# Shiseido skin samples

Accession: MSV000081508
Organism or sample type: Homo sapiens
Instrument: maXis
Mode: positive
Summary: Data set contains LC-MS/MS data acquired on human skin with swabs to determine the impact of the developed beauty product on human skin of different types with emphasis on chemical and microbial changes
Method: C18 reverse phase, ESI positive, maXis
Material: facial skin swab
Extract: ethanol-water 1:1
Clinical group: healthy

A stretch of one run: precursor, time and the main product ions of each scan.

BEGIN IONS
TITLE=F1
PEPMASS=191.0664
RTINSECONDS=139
191.0656 100
169.0521 11
174.9698 10
147.0412 7
182.0685 6
132.9605 6
138.0326 5
136.9772 5
156.9626 5
136.9429 5
END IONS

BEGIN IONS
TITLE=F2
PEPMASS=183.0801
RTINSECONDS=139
183.0783 100
161.0651 19
139.0524 4
126.0432 1
148.0565 1
END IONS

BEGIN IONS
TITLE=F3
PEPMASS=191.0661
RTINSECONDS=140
191.0663 100
174.9697 67
169.0541 29
138.0312 28
139.0370 27
178.9903 26
162.0066 26
161.9563 23
134.0347 19
160.9889 17
END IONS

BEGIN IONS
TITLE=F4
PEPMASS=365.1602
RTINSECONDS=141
365.1589 100
363.1629 8
321.1161 6
264.1370 5
207.0448 4
336.8842 4
318.9016 4
305.1572 4
357.3759 3
163.0017 3
END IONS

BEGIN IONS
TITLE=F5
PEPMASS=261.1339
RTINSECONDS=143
261.1322 100
243.1387 4
217.0482 3
173.9267 3
213.1030 3
245.9643 3
248.9340 3
239.0733 3
145.9567 3
222.0196 3
END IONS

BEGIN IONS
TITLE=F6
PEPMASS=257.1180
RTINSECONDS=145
257.1147 100
204.0824 20
182.0699 17
160.0574 8
167.0665 6
189.0759 4
226.0985 3
176.0698 3
235.1025 3
191.0729 3
END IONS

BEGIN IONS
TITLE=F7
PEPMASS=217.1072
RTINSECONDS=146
217.1058 100
181.9176 10
176.0478 6
192.9489 6
151.0432 6
175.0561 6
192.9846 5
142.1250 4
198.9624 4
121.0677 3
END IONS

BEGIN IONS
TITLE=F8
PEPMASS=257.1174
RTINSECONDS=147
257.1165 100
182.0698 23
219.0517 11
160.0634 11
235.0308 10
184.0538 10
235.0841 10
130.0851 8
208.0508 8
196.9435 8
END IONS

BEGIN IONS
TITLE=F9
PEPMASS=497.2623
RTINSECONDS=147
409.1766 100
497.2566 94
205.0917 36
410.1801 16
303.1056 13
365.1423 11
189.0393 8
277.0984 8
129.1013 8
271.8983 7
END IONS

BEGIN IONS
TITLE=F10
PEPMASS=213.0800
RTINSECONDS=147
213.0772 100
205.0151 46
182.0605 27
138.0307 22
179.0029 18
147.0425 14
160.0481 12
181.0641 12
178.9445 11
196.9367 10
END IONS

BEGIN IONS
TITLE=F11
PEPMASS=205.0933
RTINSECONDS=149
205.0914 100
183.0779 17
161.0657 14
189.0425 3
139.0507 2
163.0305 2
145.0169 1
185.0708 1
100.9904 1
126.0428 1
END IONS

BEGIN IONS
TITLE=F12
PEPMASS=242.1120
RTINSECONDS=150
242.1107 100
220.0974 13
176.0697 5
198.0857 3
233.0643 3
189.0737 2
167.0639 2
161.0611 2
139.0496 2
186.9030 2
END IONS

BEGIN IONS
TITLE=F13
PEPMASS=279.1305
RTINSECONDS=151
279.1279 100
204.0836 20
182.0690 15
226.0979 12
189.0790 12
176.0692 7
211.0857 5
269.9214 5
202.9493 4
263.0825 4
END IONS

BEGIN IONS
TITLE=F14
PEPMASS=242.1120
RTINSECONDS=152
242.1098 100
167.0651 17
220.0994 11
189.0811 6
139.0542 5
152.0584 4
185.9070 3
198.0753 3
158.0594 3
174.0701 3
END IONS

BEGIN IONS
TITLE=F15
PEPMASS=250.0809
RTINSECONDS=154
250.0795 100
193.0614 49
201.0106 18
237.0300 16
223.0665 11
184.0574 11
97.0281 11
115.0397 11
107.0489 9
85.0298 8
END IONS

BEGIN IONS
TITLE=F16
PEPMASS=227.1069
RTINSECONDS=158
227.1067 100
205.0962 34
184.9661 30
191.0603 27
174.9878 25
196.0565 24
184.9463 23
188.9978 18
139.9648 17
201.9426 15
END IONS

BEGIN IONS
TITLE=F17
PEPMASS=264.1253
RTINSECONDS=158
264.1234 100
167.0664 49
174.0708 18
242.1105 17
152.0642 12
207.0598 10
251.0852 10
237.0611 9
189.0766 9
241.9734 8
END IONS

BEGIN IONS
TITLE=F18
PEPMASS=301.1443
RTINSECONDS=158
301.1414 100
145.0508 13
167.0673 11
226.0952 10
298.9119 8
216.8881 8
160.9908 8
206.0862 8
152.0580 7
189.0897 7
END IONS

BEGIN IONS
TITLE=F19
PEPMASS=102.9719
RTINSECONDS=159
88.0245 100
84.9620 70
97.0272 4
END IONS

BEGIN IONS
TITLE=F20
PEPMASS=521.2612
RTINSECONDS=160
521.2579 100
507.5006 14
507.9952 7
347.1369 5
396.8528 5
498.4977 5
374.0202 4
492.4654 4
454.9500 4
391.4429 3
END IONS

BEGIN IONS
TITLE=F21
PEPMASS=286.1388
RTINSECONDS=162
286.1357 100
156.0110 37
264.1226 11
189.0825 10
174.0710 10
189.0434 8
92.0485 7
233.0695 7
196.0857 7
203.9224 5
END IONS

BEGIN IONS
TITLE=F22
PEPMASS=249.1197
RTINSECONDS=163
249.1175 100
227.1074 10
233.0673 9
161.0652 5
189.0422 4
159.0819 3
196.0886 3
187.0747 2
229.0956 2
207.0532 2
END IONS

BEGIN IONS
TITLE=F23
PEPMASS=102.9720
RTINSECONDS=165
84.9600 100
79.0185 22
97.0309 15
102.9703 13
END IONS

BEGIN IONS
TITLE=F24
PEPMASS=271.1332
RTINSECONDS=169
271.1309 100
252.9591 22
249.1168 16
227.1085 14
234.9561 11
183.0793 10
251.0766 10
233.0709 7
254.9680 6
207.0543 6
END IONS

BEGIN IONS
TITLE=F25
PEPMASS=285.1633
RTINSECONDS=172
89.0606 100
133.0868 75
166.0852 48
263.1068 48
177.1154 46
193.0666 43
283.1790 21
206.8794 17
188.0994 17
175.1009 14
END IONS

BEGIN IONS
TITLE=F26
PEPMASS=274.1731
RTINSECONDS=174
133.0862 100
151.0403 68
207.0304 67
234.9491 64
204.9058 61
199.9133 60
239.0387 57
89.0599 56
221.1398 54
237.0448 53
END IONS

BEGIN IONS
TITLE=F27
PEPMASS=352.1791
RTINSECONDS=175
352.1752 100
330.1616 15
308.1490 3
330.6596 3
263.0778 3
233.0698 3
350.1920 2
219.0538 2
237.0650 2
286.1324 2
END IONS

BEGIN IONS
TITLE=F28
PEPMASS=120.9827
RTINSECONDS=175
84.9597 100
120.9801 60
102.9707 40
85.9627 6
105.0058 6
109.0347 6
102.0146 5
END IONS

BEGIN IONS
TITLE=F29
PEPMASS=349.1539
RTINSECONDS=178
326.1472 100
251.0814 20
277.0951 11
233.0695 10
189.0480 10
327.1512 9
321.1218 8
303.1060 8
207.0480 5
145.0142 4
END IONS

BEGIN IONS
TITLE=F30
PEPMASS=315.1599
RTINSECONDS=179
312.9285 100
181.0484 93
293.1453 86
157.0742 82
225.0490 80
233.0682 73
250.0211 70
189.0437 69
105.0298 68
290.0890 68
END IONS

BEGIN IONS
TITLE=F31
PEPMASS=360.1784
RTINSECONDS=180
360.1745 100
357.6692 17
358.2362 16
358.1761 16
259.9239 14
340.6771 13
165.0288 12
216.1311 10
271.9239 10
204.1344 10
END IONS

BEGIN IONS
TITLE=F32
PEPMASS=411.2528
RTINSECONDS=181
254.1391 100
411.2512 39
255.1440 8
95.0860 7
END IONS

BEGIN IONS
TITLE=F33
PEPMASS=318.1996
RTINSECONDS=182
133.0866 100
89.0614 85
177.1132 42
221.1439 15
164.1047 12
283.1662 12
240.0813 11
175.0939 10
239.1557 6
134.0882 6
END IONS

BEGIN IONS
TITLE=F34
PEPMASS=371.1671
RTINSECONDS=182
348.1603 100
348.6656 41
233.0695 21
277.0986 16
251.0784 14
349.1628 12
207.0538 11
189.0451 9
337.1685 9
337.6748 8
END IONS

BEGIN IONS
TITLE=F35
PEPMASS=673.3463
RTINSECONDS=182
673.3417 100
671.3455 35
636.3970 6
625.2717 5
491.3195 5
323.4012 5
552.7372 5
580.0125 5
466.8592 4
439.8293 4
END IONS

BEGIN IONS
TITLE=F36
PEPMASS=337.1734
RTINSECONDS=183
337.1700 100
89.0604 21
315.1607 10
133.0847 8
183.0749 8
262.1253 8
181.0471 6
251.0824 6
326.9200 5
316.1130 5
END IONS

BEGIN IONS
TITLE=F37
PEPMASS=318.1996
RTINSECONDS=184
157.0888 100
261.0359 60
245.8694 55
300.9220 54
298.8857 47
89.0661 46
249.9405 46
161.0651 39
273.8775 39
305.9176 39
END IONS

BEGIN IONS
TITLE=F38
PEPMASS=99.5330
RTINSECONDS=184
88.0262 100
97.0299 98
82.0151 91
END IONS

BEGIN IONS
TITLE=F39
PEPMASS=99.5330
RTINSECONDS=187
88.0228 100
97.0304 60
79.0188 44
89.0232 30
97.0144 29
88.0461 27
87.0039 20
81.0317 19
END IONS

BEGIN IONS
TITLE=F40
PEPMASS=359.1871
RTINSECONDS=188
359.1854 100
133.0875 41
89.0607 35
328.0920 24
207.0510 22
324.1170 22
262.9196 22
189.0434 21
298.9986 21
195.1289 20
END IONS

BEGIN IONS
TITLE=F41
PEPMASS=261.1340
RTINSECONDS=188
261.1304 100
240.1109 8
233.0715 5
249.1133 4
189.0477 4
177.0519 3
196.0878 3
191.0575 3
174.0838 3
245.0730 3
END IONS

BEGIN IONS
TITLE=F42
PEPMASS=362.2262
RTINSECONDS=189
133.0864 100
89.0601 66
177.1129 62
155.0993 14
221.1396 12
283.1761 7
178.1153 7
239.1498 6
131.0701 6
199.1270 6
END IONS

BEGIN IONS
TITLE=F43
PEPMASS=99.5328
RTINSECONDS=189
80.9911 100
88.0366 49
88.8672 40
END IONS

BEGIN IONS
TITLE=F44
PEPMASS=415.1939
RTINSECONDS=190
392.1865 100
392.6875 51
233.0690 27
251.0819 22
277.0946 18
89.0604 17
381.1996 16
393.1963 15
189.0443 14
133.0854 11
END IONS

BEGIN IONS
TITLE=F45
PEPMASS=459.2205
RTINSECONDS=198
133.0873 100
440.2430 64
436.2135 61
177.1102 51
89.0618 38
450.2441 38
307.1348 37
436.7090 28
233.0645 27
263.1069 24
END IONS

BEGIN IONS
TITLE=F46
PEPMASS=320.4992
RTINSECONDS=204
277.1705 100
89.0870 85
133.1211 44
273.0014 42
274.9944 40
177.1590 39
217.1198 39
223.9907 39
90.0890 38
144.1061 38
END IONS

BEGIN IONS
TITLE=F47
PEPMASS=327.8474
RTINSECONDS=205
174.0704 100
89.0610 77
221.1417 75
207.0568 73
133.0868 62
310.1963 62
175.0882 60
240.1120 60
251.0810 48
262.1278 45
END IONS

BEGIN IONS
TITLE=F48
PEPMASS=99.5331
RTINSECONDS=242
97.0295 100
79.0171 14
87.9633 11
97.0779 7
END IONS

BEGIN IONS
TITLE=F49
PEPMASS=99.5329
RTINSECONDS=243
88.0228 100
97.0298 89
79.0185 43
91.0264 33
96.0081 13
86.9928 13
END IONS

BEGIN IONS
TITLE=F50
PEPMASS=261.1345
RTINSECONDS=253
261.1324 100
175.9279 9
235.0497 8
248.0999 8
184.9419 8
163.0262 6
232.9280 6
199.9294 6
220.0530 4
END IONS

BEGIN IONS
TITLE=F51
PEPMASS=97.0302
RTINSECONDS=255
87.0048 100
END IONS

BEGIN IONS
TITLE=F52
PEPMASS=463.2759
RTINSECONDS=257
463.2709 100
446.8665 39
461.2542 25
460.7725 23
103.0748 23
350.8738 22
428.8573 22
133.0827 19
221.1372 18
461.2912 17
END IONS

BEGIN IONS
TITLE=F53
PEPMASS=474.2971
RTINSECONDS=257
103.0748 100
147.1028 87
133.0871 79
89.0602 62
221.1368 59
472.2431 48
177.1111 45
104.0804 43
222.1410 41
191.1286 40
END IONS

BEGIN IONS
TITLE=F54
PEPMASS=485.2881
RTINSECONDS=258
485.2837 100
147.1044 26
103.0763 25
482.2717 22
464.8770 18
483.2618 16
196.0855 15
89.0586 14
332.8586 14
177.1158 14
END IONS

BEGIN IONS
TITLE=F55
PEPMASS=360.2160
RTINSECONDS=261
360.2140 100
253.9105 13
177.1131 13
272.9270 13
262.9124 12
275.8570 10
147.0992 9
263.9006 8
268.8405 8
293.8831 8
END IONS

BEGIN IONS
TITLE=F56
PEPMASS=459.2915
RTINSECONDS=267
103.0770 100
133.0855 53
147.1015 45
117.0919 22
177.1108 20
161.1160 15
89.0627 15
209.1446 12
151.0936 11
457.2401 10
END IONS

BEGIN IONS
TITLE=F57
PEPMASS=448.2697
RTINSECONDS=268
448.2676 100
103.0744 20
363.1927 14
271.9235 12
147.1045 10
445.7690 9
440.1826 8
117.0978 7
133.0832 7
446.2517 7
END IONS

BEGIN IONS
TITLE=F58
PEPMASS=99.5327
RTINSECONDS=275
99.5321 100
88.0228 55
87.0039 36
END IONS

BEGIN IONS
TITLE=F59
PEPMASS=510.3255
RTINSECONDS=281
103.0765 100
117.0917 84
133.0870 58
147.1036 53
161.1165 28
177.1137 24
508.2722 21
507.4950 19
158.0949 14
101.0598 13
END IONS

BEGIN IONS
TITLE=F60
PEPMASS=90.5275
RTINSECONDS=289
88.0248 100
END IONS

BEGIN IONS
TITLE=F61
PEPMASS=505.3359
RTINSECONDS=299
505.3369 100
147.1029 14
131.1090 14
177.1122 12
277.1019 11
405.0034 11
103.0763 10
290.8947 10
297.6886 10
482.2954 10
END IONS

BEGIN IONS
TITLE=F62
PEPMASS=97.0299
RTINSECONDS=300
93.1505 100
END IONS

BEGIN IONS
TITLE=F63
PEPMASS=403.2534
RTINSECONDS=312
403.2491 100
133.0849 21
401.7291 21
401.2279 17
229.1284 17
103.0770 14
131.1064 13
261.1002 12
173.0843 10
401.2586 10
END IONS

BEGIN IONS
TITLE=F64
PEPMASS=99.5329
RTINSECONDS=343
99.5322 100
88.0221 29
END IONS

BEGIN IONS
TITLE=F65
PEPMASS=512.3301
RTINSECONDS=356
512.3230 100
89.0594 12
117.0911 9
507.4987 9
131.1072 6
177.1138 6
227.1990 6
509.3165 5
161.1188 4
281.1922 4
END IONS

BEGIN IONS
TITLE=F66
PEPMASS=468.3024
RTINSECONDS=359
131.1083 100
413.7305 48
89.0631 46
405.8674 46
352.1170 44
369.8154 40
133.0862 37
332.1285 37
430.8453 37
165.1012 37
END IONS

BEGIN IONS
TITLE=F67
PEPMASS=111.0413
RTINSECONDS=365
92.9855 100
97.0288 98
78.0000 97
96.0099 77
74.9298 62
100.0341 16
END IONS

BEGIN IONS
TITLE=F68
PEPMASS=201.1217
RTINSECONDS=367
168.0132 100
150.0070 39
113.9860 38
165.1007 29
85.1036 26
180.0209 25
191.0426 21
175.0530 20
173.0257 19
131.9962 18
END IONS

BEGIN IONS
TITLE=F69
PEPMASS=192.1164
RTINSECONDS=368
131.9963 100
173.0194 57
113.9869 54
174.9731 53
182.1271 41
172.9521 36
151.0998 32
155.0093 31
95.0885 29
156.9592 28
END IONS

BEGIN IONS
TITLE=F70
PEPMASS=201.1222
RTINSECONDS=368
131.9954 100
183.9472 100
190.1112 82
168.0128 77
113.1350 70
179.9613 57
192.0874 11
END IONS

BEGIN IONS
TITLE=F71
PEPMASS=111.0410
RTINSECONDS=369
88.0260 100
97.0284 65
101.8886 12
END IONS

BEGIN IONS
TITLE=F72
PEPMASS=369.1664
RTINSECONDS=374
280.9382 100
321.1242 91
172.9432 81
136.9232 78
172.9764 75
322.1588 75
278.9021 74
208.9610 72
311.1248 59
333.1470 57
END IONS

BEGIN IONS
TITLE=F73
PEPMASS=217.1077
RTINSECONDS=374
217.1064 100
201.1884 17
97.9935 9
198.9575 9
211.0090 9
153.9422 7
174.9730 7
162.9391 6
END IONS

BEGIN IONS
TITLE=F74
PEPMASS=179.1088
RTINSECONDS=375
97.9929 100
134.0165 29
95.0807 27
115.9986 23
166.1727 16
134.0857 14
162.9925 8
END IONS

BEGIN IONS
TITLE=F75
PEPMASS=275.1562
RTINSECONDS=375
275.1537 100
257.1435 19
239.1305 9
258.1496 5
240.0078 2
251.8665 2
259.1808 2
266.8345 2
170.9323 2
212.9253 2
END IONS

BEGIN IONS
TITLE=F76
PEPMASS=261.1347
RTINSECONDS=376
261.1321 100
247.1797 6
239.1391 6
183.1826 6
83.0502 5
140.0526 5
202.1958 5
219.1954 5
221.1451 4
83.0833 4
END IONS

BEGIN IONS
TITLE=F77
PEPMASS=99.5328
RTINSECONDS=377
88.0252 100
97.0286 41
79.0247 20
79.0612 14
79.0923 11
97.9670 6
END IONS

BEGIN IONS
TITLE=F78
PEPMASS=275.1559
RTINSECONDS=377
275.1523 100
257.1418 15
239.1319 14
183.0798 10
266.9528 5
253.0522 3
139.0457 3
212.9277 3
250.8662 2
259.1816 2
END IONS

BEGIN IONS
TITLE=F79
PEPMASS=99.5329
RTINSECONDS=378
88.0225 100
97.0310 89
79.0178 48
END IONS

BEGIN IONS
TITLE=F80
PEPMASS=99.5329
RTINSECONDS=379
79.0186 100
97.0285 92
88.0232 44
91.0274 30
END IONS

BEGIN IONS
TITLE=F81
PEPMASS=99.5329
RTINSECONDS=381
88.0233 100
97.0284 62
82.0162 19
END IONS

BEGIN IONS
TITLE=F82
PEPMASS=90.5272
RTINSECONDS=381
88.0241 100
74.9771 11
END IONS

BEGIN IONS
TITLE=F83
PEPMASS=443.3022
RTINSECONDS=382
443.3007 100
374.2577 31
291.1443 30
147.1007 28
193.9492 27
311.1974 27
240.1214 25
99.0809 24
177.1119 24
300.8514 23
END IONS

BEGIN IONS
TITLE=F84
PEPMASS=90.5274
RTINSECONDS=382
88.0266 100
90.5287 88
79.0155 76
END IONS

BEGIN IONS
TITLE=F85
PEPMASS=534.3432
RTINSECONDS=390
534.3384 100
531.3316 23
531.3974 17
532.3860 15
133.0859 13
251.0805 12
177.1117 12
523.8673 8
490.8326 7
484.3973 7
END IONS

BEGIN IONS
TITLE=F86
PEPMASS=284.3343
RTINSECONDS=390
284.3315 100
265.2505 7
140.1112 3
214.9307 3
248.2384 3
278.1195 3
195.1369 3
218.8916 3
241.9027 2
146.9987 2
END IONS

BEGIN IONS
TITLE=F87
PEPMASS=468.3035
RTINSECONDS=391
468.2984 100
465.7914 12
465.2870 12
133.0865 4
466.2879 4
277.0954 3
457.3078 3
89.0588 2
333.1923 2
221.1331 2
END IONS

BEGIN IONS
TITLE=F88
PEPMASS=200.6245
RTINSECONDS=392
167.0227 100
130.9995 45
181.1052 41
198.1199 37
174.1003 33
95.0885 33
94.0209 31
100.9883 26
123.0400 25
182.9818 23
END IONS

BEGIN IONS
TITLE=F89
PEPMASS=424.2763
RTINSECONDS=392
424.2719 100
421.7663 14
422.2635 8
239.1467 3
177.1175 3
133.0900 2
376.2058 2
220.9380 2
234.0734 2
391.1943 2
END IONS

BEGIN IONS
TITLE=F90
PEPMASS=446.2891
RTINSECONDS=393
446.2870 100
443.7762 12
444.2839 6
444.3254 5
435.2855 5
253.2108 5
202.0541 5
444.7794 4
86.1041 4
264.9219 4
END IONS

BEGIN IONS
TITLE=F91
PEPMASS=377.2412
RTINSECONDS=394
377.2369 100
233.0682 8
355.2238 7
251.0814 7
277.0943 5
355.7326 4
195.1195 3
311.1925 3
375.2532 3
333.2142 3
END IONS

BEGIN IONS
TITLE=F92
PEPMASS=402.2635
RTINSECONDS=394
402.2582 100
400.2444 15
399.7491 15
233.0622 10
400.7531 10
97.0638 7
379.8907 7
386.8852 6
145.0242 6
374.8651 6
END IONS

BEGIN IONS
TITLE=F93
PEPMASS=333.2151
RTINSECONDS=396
333.2112 100
233.0701 9
311.1982 9
311.7028 7
251.0799 6
277.0969 6
183.0788 4
321.1168 3
252.0855 3
189.0440 3
END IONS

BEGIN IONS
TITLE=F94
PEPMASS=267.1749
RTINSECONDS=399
267.1718 100
189.0433 14
207.0535 7
161.0655 7
183.0800 7
233.0667 4
251.0818 4
248.9333 4
163.0298 4
245.0003 3
END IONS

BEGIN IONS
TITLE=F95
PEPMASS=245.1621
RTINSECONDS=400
161.0628 100
139.0535 69
223.1466 50
189.0417 47
185.0299 45
207.0530 44
113.0358 42
212.1421 42
233.0692 39
190.1722 38
END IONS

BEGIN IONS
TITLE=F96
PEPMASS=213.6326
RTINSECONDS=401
167.0235 100
182.9398 65
202.1171 57
149.0156 47
116.9886 35
185.0326 34
109.1114 30
131.0204 29
211.1295 28
201.0419 25
END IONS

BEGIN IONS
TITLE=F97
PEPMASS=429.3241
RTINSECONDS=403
427.2963 100
324.3197 59
281.2502 57
412.3113 57
333.8967 51
388.9041 46
315.2239 44
223.0563 44
338.2773 40
389.9422 40
END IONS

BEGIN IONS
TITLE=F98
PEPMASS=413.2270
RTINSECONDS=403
411.3272 100
311.1935 20
329.2041 18
410.3284 17
367.2164 14
330.2041 8
293.1793 8
346.9525 7
294.1306 7
411.3833 7
END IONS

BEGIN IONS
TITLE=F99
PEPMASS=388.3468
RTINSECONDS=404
282.2781 100
388.3418 39
283.2813 39
150.1105 8
END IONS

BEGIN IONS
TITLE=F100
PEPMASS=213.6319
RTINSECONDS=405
193.1194 100
131.0016 95
167.0206 92
135.1180 69
149.0157 61
211.1300 43
169.1620 35
98.9989 34
185.0351 31
184.1155 29
END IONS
